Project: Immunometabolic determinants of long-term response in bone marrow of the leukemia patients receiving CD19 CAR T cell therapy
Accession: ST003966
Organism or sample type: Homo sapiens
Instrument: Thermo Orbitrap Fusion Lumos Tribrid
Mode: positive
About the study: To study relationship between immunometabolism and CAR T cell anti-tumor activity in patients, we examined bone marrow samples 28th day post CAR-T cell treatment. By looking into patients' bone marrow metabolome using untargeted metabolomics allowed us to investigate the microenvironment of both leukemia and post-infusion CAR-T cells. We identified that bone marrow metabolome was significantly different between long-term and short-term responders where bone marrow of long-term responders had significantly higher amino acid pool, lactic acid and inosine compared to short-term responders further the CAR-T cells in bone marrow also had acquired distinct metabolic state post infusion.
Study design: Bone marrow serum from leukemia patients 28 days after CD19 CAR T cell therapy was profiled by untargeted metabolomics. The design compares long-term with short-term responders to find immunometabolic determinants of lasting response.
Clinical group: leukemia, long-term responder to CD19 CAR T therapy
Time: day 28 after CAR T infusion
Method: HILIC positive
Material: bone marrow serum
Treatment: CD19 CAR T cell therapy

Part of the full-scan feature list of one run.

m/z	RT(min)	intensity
187.144	1.53	9.1e5
346.222	1.53	5.4e5
128.107	1.53	5.4e5
485.383	1.53	3.3e5
319.284	1.53	2.1e5
79.021	1.54	4.6e5
201.044	1.54	3.5e5
403.357	1.54	2.5e5
402.270	1.55	3.0e5
87.044	1.55	2.4e5
355.263	1.55	2.0e5
127.087	1.55	1.9e5
211.169	1.55	1.7e5
583.254	1.56	1.7e6
582.246	1.56	1.2e6
432.280	1.56	2.2e5
415.211	1.56	1.7e5
148.039	1.57	1.0e6
138.091	1.57	7.3e5
254.018	1.57	1.8e5
249.185	1.58	1.5e6
239.149	1.58	1.4e6
151.096	1.58	6.1e5
219.057	1.58	4.9e5
217.105	1.58	4.4e5
256.176	1.58	3.1e5
261.131	1.58	2.7e5
230.248	1.58	2.1e5
318.134	1.58	2.0e5
197.128	1.58	1.7e5
212.164	1.59	2.8e5
153.091	1.59	2.3e5
230.175	1.59	2.2e5
263.164	1.59	2.0e5
573.365	1.60	3.5e5
124.050	1.60	2.6e5
213.098	1.60	2.5e5
153.139	1.60	1.9e5
339.268	1.61	5.8e5
375.289	1.61	4.1e5
253.022	1.61	3.6e5
115.050	1.61	3.5e5
196.097	1.61	3.2e5
275.201	1.61	3.1e5
673.528	1.61	2.7e5
312.144	1.61	1.9e5
161.132	1.61	1.9e5
314.150	1.61	1.8e5
219.090	1.61	1.6e5
526.377	1.62	6.3e5
283.175	1.62	6.0e5
300.202	1.62	6.0e5
415.282	1.62	3.5e5
410.327	1.62	3.5e5
547.219	1.62	3.4e5
201.055	1.62	2.2e5
282.124	1.62	1.7e5
546.355	1.62	1.4e6
316.118	1.62	6.3e5
100.076	1.63	1.6e6
462.204	1.63	3.6e5
729.590	1.63	3.1e5
106.086	1.63	2.4e5
413.217	1.63	1.7e5
569.342	1.63	1.6e5
703.574	1.64	1.8e6
701.559	1.64	1.4e6
102.128	1.64	1.3e6
426.358	1.64	8.5e5
178.288	1.64	8.2e5
675.543	1.64	5.9e5
480.345	1.64	5.8e5
400.342	1.64	5.8e5
219.174	1.64	3.2e5
570.355	1.64	2.7e5
511.359	1.64	2.2e5
178.090	1.64	1.8e5
354.227	1.64	1.7e5
518.322	1.65	7.5e5
344.228	1.65	5.2e5
424.342	1.65	4.2e5
542.322	1.65	3.4e5
134.060	1.65	1.7e5
202.216	1.65	1.6e5
104.992	1.66	4.8e5
186.995	1.66	3.3e5
192.175	1.66	2.3e5
158.964	1.66	2.3e5
388.254	1.67	3.4e5
246.152	1.67	2.2e5
139.123	1.68	1.2e6
245.070	1.68	7.3e5
207.110	1.68	6.6e5
344.262	1.68	3.7e5
550.628	1.68	2.6e5
143.118	1.68	2.6e5
98.060	1.68	2.2e5
545.343	1.69	8.8e5
99.055	1.69	4.2e5
208.133	1.69	3.0e5
519.326	1.69	2.4e5
147.076	1.69	2.3e5
398.327	1.69	2.1e5
100.076	1.70	1.3e6
130.159	1.70	1.0e6
788.610	1.70	2.6e5
265.156	1.70	2.0e5
102.055	1.70	1.8e5
165.102	1.70	1.7e5
120.081	1.71	2.3e5
224.176	1.71	1.7e5
173.128	1.72	1.4e6
220.133	1.72	9.3e5
207.149	1.72	7.9e5
360.238	1.72	2.6e5
291.145	1.72	2.4e5
342.246	1.73	4.2e5
207.124	1.73	2.4e5
131.118	1.73	2.2e5
125.000	1.73	1.7e5
508.375	1.74	2.9e5
432.280	1.74	2.4e5
676.546	1.74	2.4e5
762.591	1.74	2.2e5
363.180	1.74	2.1e5
159.068	1.74	1.9e5
194.118	1.76	9.5e5
290.269	1.76	2.1e5
102.128	1.77	1.2e6
229.004	1.78	1.2e6
264.176	1.78	3.8e5
264.173	1.78	3.1e5
156.068	1.78	2.9e5
107.049	1.81	9.2e5
585.269	1.81	1.9e5
396.347	1.83	1.9e5
157.076	1.84	1.7e6
100.076	1.84	8.9e5
137.071	1.85	1.2e6
155.060	1.85	2.0e5
136.062	1.85	2.0e5
268.998	1.86	2.6e5
115.050	1.86	2.5e5
107.049	1.88	1.0e6
178.290	1.88	7.7e5
485.358	1.88	3.8e5
261.087	1.88	2.0e5
270.243	1.88	2.0e5
127.087	1.88	1.8e5
148.063	1.88	1.8e5
102.128	1.88	1.3e6
202.050	1.88	1.9e5
329.150	1.89	2.9e5
579.257	1.89	1.9e5
243.183	1.90	4.8e5
330.157	1.91	3.2e5
468.389	1.91	1.7e5
124.087	1.92	1.7e6
120.044	1.92	2.5e5
97.076	1.94	7.4e5
178.086	1.94	1.7e5
107.049	1.95	1.1e6
318.134	1.95	5.0e5
131.068	1.95	2.8e5
174.055	1.95	2.7e5
376.233	1.96	3.1e5
606.285	1.96	1.8e5
268.998	1.97	3.7e5
136.039	1.97	3.2e5
192.159	1.98	9.1e5
296.170	1.98	1.6e5
332.149	1.98	1.6e5
305.269	1.99	2.8e5
233.092	1.99	2.7e5
520.254	1.99	1.7e5
175.034	1.99	1.6e5
255.113	2.00	7.7e5
253.021	2.00	5.6e5
271.014	2.00	4.2e5
403.136	2.00	1.9e5
214.988	2.01	1.8e5
534.256	2.01	1.7e5
174.079	2.02	7.7e5
280.154	2.02	3.9e5
108.044	2.02	2.3e5
222.096	2.03	1.1e6
172.087	2.03	4.0e5
161.071	2.03	3.7e5
183.113	2.03	2.2e5
424.363	2.03	1.8e5
336.311	2.03	1.8e5
177.066	2.04	1.1e6
578.254	2.04	4.6e5
216.077	2.04	2.6e5
192.085	2.04	2.6e5
158.964	2.04	2.2e5
409.179	2.04	2.2e5
604.270	2.04	1.8e5
496.382	2.04	1.8e5
464.181	2.05	2.8e5
